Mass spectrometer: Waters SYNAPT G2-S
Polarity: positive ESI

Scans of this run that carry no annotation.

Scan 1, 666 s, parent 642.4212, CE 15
134.006 3
144.001 4
202.980 3
218.754 5
232.164 3
263.845 3
275.781 3
277.881 4
330.192 4
332.762 3
394.143 3
403.409 3
499.123 3
508.474 3
512.220 3
541.724 3
541.982 3
556.240 3
558.760 4
573.088 3
642.413 52
642.424 100

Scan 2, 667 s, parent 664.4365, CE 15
106.951 12
187.943 11
253.029 11
274.044 12
311.296 13
330.251 15
332.669 22
352.767 11
353.728 11
382.769 15
393.838 16
396.309 12
396.439 16
402.760 11
455.840 11
463.198 12
524.404 13
525.945 12
574.569 11
604.903 13
619.465 12
664.436 100

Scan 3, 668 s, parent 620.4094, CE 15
112.952 2
180.115 1
203.118 2
222.975 1
243.115 1
264.960 2
346.077 2
357.225 2
366.340 2
392.241 1
457.807 2
478.158 2
504.675 3
507.802 2
524.420 2
527.975 2
547.241 1
565.551 2
566.041 2
577.474 2
598.636 2
620.409 100

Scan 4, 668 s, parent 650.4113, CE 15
106.952 32
119.963 29
140.069 35
158.964 29
174.941 29
178.011 36
233.078 29
252.877 30
277.100 67
343.970 27
357.151 47
362.924 24
383.128 30
401.801 76
428.852 48
447.907 29
543.864 24
551.294 50
613.672 100
620.173 36
620.404 88
650.407 69

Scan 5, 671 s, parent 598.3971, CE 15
112.895 26
122.925 18
133.986 34
135.002 31
184.891 32
200.863 26
244.891 26
249.146 23
259.129 37
262.903 17
329.235 30
338.895 17
378.009 16
387.265 27
397.095 17
407.345 19
422.334 17
484.106 18
510.189 23
530.859 16
540.039 22
598.393 100

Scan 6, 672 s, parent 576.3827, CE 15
120.989 3
179.031 7
199.903 3
222.907 3
239.088 2
336.145 4
367.147 3
376.850 4
403.110 3
406.289 3
441.285 3
459.049 3
491.527 2
521.303 3
536.182 3
540.260 4
565.444 3
569.293 9
576.383 100

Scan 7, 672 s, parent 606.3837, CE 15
184.889 79
251.126 71
258.915 64
266.993 71
271.339 54
276.794 82
278.979 93
355.075 61
466.043 61
466.890 54
575.851 100

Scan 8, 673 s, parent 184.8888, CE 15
127.053 60
144.089 62
148.089 100

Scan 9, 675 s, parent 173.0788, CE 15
115.052 42
117.058 60
118.040 30
118.907 56
118.976 30
121.041 36
122.068 30
122.084 48
130.845 48
131.995 40
132.078 56
133.974 100
138.126 32
139.921 28
142.078 56
145.904 64
157.083 42
158.095 23
158.100 68
158.853 32
160.164 28
160.913 58

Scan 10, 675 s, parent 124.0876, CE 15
106.185 35
121.785 41
124.089 100

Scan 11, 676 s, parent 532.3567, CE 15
167.882 59
183.894 12
184.981 21
198.013 33
246.253 16
329.243 19
329.902 54
340.817 50
359.139 22
369.278 20
384.158 19
401.397 13
421.461 19
425.139 13
439.162 33
492.526 14
497.071 21
499.279 44
512.086 27
532.355 100

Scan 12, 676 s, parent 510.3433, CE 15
163.998 5
182.077 5
222.120 7
240.922 9
251.109 9
298.878 11
310.171 5
318.368 18
429.782 8
431.027 7
445.360 4
494.398 12
500.378 7
510.343 100

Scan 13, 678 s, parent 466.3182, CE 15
135.006 24
135.028 19
135.089 69
140.823 29
151.177 27
155.190 40
174.864 33
195.996 21
251.013 27
303.065 21
320.688 31
369.770 23
378.206 24
396.445 25
404.327 21
420.147 27
421.724 21
437.981 24
445.272 21
448.092 21
456.701 27
466.320 100

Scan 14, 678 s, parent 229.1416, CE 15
107.846 56
115.043 51
129.051 41
142.089 39
150.076 25
173.089 25
173.103 49
182.049 36
185.094 37
187.097 63
187.125 71
189.114 83
213.116 54
213.137 100
214.116 86

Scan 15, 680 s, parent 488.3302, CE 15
104.010 77
158.965 100
200.860 51
209.036 62
217.982 64
296.902 46
429.325 54

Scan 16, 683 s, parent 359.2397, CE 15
133.065 19
138.935 12
157.849 15
162.854 12
172.042 10
183.009 13
203.074 14
218.799 11
261.719 10
265.722 11
270.765 10
274.790 12
282.248 22
283.748 16
293.356 10
297.922 14
308.166 12
320.927 14
344.665 19
351.417 11
352.384 13
359.240 100

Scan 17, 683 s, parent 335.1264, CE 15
184.888 100
206.826 38
209.061 52
225.277 23
240.223 27
245.000 23
248.167 24
278.134 36
283.726 41
300.365 32
304.165 29
304.193 24
305.031 27
335.130 32

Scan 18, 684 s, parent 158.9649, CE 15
115.053 86
117.057 100
142.066 41
146.097 43

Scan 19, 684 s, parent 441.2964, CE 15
145.833 66
159.145 68
162.126 98
268.817 77
295.337 40
315.160 53
342.216 62
345.333 38
358.149 49
372.057 55
376.112 36
387.279 96
402.882 55
441.301 100

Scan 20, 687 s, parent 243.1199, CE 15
107.968 34
109.870 34
124.084 86
132.101 55
148.086 100
158.098 34
166.071 50
171.091 43
171.151 73
174.092 52
174.112 59
184.100 43
186.090 32

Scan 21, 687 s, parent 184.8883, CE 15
112.051 68
115.053 61
117.027 90
145.857 64
156.083 57
166.066 93
170.877 100

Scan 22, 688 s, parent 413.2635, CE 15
188.929 90
229.794 37
231.919 39
247.032 44
260.058 34
287.168 61
301.135 51
311.966 61
347.087 41
355.155 80
382.885 63
413.266 100

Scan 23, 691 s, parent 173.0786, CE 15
102.896 100
108.891 48
109.057 39
109.079 78
115.094 54
118.067 48
121.139 30
133.080 44
133.090 52
140.129 35
145.116 37
150.113 28
152.109 56
152.874 52
153.822 56
154.941 35
158.084 48
158.894 30
159.081 46
162.104 50
162.163 81

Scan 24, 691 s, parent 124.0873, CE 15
124.086 100

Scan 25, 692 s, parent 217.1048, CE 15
115.088 89
150.036 89
157.091 59
158.098 82
162.084 93
163.122 100

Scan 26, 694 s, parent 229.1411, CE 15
100.959 42
101.969 53
124.087 82
128.063 44
131.151 47
141.058 36
148.090 44
149.083 38
161.110 95
166.142 58
168.107 45
172.113 47
182.844 47
185.124 36
185.984 38
189.112 47
197.855 64
199.132 82
202.110 47
203.981 80
221.769 44
229.144 100

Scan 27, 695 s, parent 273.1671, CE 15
119.072 53
129.057 40
143.086 100
147.045 68
174.103 63
175.101 42
178.927 93
209.787 49
231.141 49
273.164 54

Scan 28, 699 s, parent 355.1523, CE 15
142.111 60
173.079 43
186.092 60
297.185 54
303.183 71
338.337 100
355.156 80

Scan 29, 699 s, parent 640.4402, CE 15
175.957 18
184.885 6
207.103 7
208.975 10
232.902 9
242.930 10
250.863 5
252.878 8
303.193 8
332.117 12
378.739 16
378.899 8
391.700 9
392.890 11
446.687 8
470.021 9
493.218 8
591.958 11
623.899 34
640.445 100

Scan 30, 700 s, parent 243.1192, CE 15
117.157 40
146.084 45
149.106 52
152.085 100
156.069 55
173.070 44
173.110 52
176.087 62
205.133 71
226.095 64

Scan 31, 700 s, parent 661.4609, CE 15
270.975 40
332.950 45
440.188 57
612.594 40
631.276 100
661.468 52

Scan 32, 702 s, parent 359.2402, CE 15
135.842 9
170.099 12
174.989 10
176.921 8
182.008 7
188.158 6
195.999 8
207.058 8
231.194 8
236.100 9
241.254 7
245.786 13
255.901 10
278.700 7
280.037 12
282.892 12
285.308 7
300.968 7
307.186 7
340.109 6
353.726 8
359.237 100

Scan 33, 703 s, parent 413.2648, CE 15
148.117 18
158.965 15
211.156 9
217.119 12
220.088 14
225.196 12
243.295 14
248.253 17
270.121 32
283.859 19
289.041 14
291.040 27
319.974 12
334.946 17
354.968 10
357.147 14
380.653 21
391.747 14
396.312 14
405.007 16
413.267 100

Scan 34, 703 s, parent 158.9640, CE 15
119.072 76
143.075 71
144.081 72
146.084 100
157.085 72

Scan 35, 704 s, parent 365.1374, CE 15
136.089 42
184.890 94
227.128 73
233.074 97
244.883 42
255.900 100
288.181 54
301.082 45

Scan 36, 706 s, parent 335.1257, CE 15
137.146 90
152.895 73
171.824 50
175.076 54
188.924 58
190.208 85
212.114 54
232.276 52
247.814 60
249.025 73
249.916 65
260.116 94
267.101 81
272.290 52
276.734 62
279.790 52
282.724 77
285.237 100
285.751 60
292.250 60
312.381 71
329.781 71

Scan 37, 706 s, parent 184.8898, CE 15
115.937 51
122.038 100
128.060 60
144.006 40
146.095 63
156.084 63
157.081 51
157.930 57

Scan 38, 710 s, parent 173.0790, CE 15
106.064 49
109.069 43
109.086 59
115.993 51
118.948 46
120.082 51
130.024 70
131.075 68
131.169 54
133.082 51
136.041 95
142.053 92
145.090 70
149.820 43
149.863 43
154.859 43
156.086 43
156.819 51
157.076 49
160.088 100
170.097 57
173.081 49

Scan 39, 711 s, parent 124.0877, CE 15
101.943 35
124.086 100
124.091 16

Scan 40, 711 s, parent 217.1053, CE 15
116.057 43
124.862 49
127.030 54
129.068 43
137.099 41
147.091 46
161.111 92
185.108 68
193.948 76
202.154 41
205.086 65
217.104 100

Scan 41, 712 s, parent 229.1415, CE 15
131.072 41
144.081 100
145.080 44
147.101 41
151.103 65
159.039 33
159.082 78
171.108 41
172.087 41
178.096 35
185.109 41
185.142 35
186.098 46
189.114 41
215.063 50
229.141 72

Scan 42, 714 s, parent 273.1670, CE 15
100.975 38
103.902 38
106.038 27
122.889 26
127.918 27
135.862 24
147.108 53
152.051 34
162.795 37
173.084 26
191.996 25
196.109 31
207.869 36
224.851 40
229.255 39
233.735 55
236.105 25
244.196 38
244.841 27
253.034 27
273.164 73
273.170 100

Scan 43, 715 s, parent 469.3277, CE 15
112.894 66
112.980 63
123.943 63
149.153 67
167.050 59
179.104 67
208.830 53
250.839 53
267.000 53
280.261 80
383.430 60
384.891 77
402.242 80
429.190 67
429.209 87
435.854 80
462.198 47
469.325 100

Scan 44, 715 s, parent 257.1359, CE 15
136.083 68
136.112 63
159.105 71
186.089 51
191.833 43
206.140 100
216.074 66

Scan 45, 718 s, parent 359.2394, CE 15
121.002 6
176.115 10
180.814 7
186.817 6
219.857 6
250.884 5
260.935 11
266.960 6
284.931 6
286.019 9
293.686 12
294.758 6
306.273 5
312.846 6
328.953 5
331.074 6
336.198 7
336.348 8
336.837 6
342.774 8
355.396 6
359.241 100

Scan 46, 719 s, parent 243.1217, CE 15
115.053 100
134.097 46
199.131 41
227.129 54

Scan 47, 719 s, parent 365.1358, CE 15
234.927 86
320.048 66
323.093 100
331.910 69
365.135 81

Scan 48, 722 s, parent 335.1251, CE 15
108.999 75
127.836 56
143.879 67
149.008 69
151.047 56
165.030 60
198.911 56
201.046 50
206.787 85
223.059 58
244.289 79
248.784 54
254.825 75
257.725 54
265.992 81
269.251 63
278.134 48
290.762 88
291.210 69
298.234 67
310.712 100
321.226 81

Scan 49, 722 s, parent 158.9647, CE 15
123.079 100
143.073 81
145.068 52
146.037 64
157.092 48

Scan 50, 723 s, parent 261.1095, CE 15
125.082 28
154.098 40
186.105 37
191.118 23
205.079 30
213.144 38
218.187 25
219.175 100
232.144 25

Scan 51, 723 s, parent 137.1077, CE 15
109.011 100
113.039 55
121.041 65
122.060 68
137.109 52

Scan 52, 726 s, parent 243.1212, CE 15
144.081 81
186.059 67
191.083 100
201.119 78
203.119 69
205.045 78
228.087 50

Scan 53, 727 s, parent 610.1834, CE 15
149.047 7
221.083 34
221.088 17
222.088 9
267.000 100
267.021 8
267.998 21
268.976 7
268.989 9
268.999 8
281.052 49
283.045 14
355.068 61
355.074 76
356.071 44
357.066 34
384.954 7
400.982 25
401.992 10
417.032 8
419.000 8
490.052 7

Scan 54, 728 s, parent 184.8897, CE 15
131.075 31
148.087 100
172.075 71

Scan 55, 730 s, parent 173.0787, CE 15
100.088 100
102.928 44
121.101 23
121.921 24
121.950 65
125.989 21
135.104 29
138.181 19
142.077 49
145.069 65
147.835 22
149.106 38
159.018 51
159.206 25
163.946 46
170.003 24
170.888 40

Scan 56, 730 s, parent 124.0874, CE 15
123.092 24
123.899 37
124.086 100
124.092 15

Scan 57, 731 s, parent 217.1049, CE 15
104.048 28
105.045 34
106.052 39
109.013 58
134.102 48
139.970 21
149.020 54
172.086 22
172.111 37
176.106 25
217.105 100

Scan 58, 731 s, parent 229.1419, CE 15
104.049 73
124.086 79
134.094 67
147.103 51
148.086 70
148.098 67
148.847 64
157.064 48
169.078 48
174.130 100
183.090 55
190.094 76
197.048 45
200.142 94
204.150 61

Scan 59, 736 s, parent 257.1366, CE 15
158.081 72
160.084 59
161.096 97
162.087 52
184.117 83
189.121 76
198.101 55
238.164 100

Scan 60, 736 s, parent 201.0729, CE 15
118.063 28
122.086 47
186.116 26
187.086 100

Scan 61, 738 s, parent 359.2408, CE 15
117.080 14
119.892 9
129.979 8
159.997 8
162.862 9
186.911 10
188.809 17
211.000 13
244.012 10
270.202 14
294.769 15
297.339 9
299.117 17
300.032 10
302.844 9
313.384 10
314.207 9
331.191 8
348.664 10
350.222 8
355.833 15
359.240 100

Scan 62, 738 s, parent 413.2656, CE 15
197.007 45
211.129 26
213.013 37
214.059 33
215.850 40
218.123 27
218.923 33
248.269 26
278.178 25
294.931 58
297.239 30
328.146 37
351.970 53
371.164 53
372.171 23
372.292 32
375.143 58
381.448 26
385.119 23
389.075 100
401.776 42
413.266 54

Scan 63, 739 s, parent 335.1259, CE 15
111.079 70
169.072 42
184.894 30
191.141 30
196.849 100
260.105 32
267.030 40
278.045 32
283.290 72
318.178 56
331.675 62
335.125 74
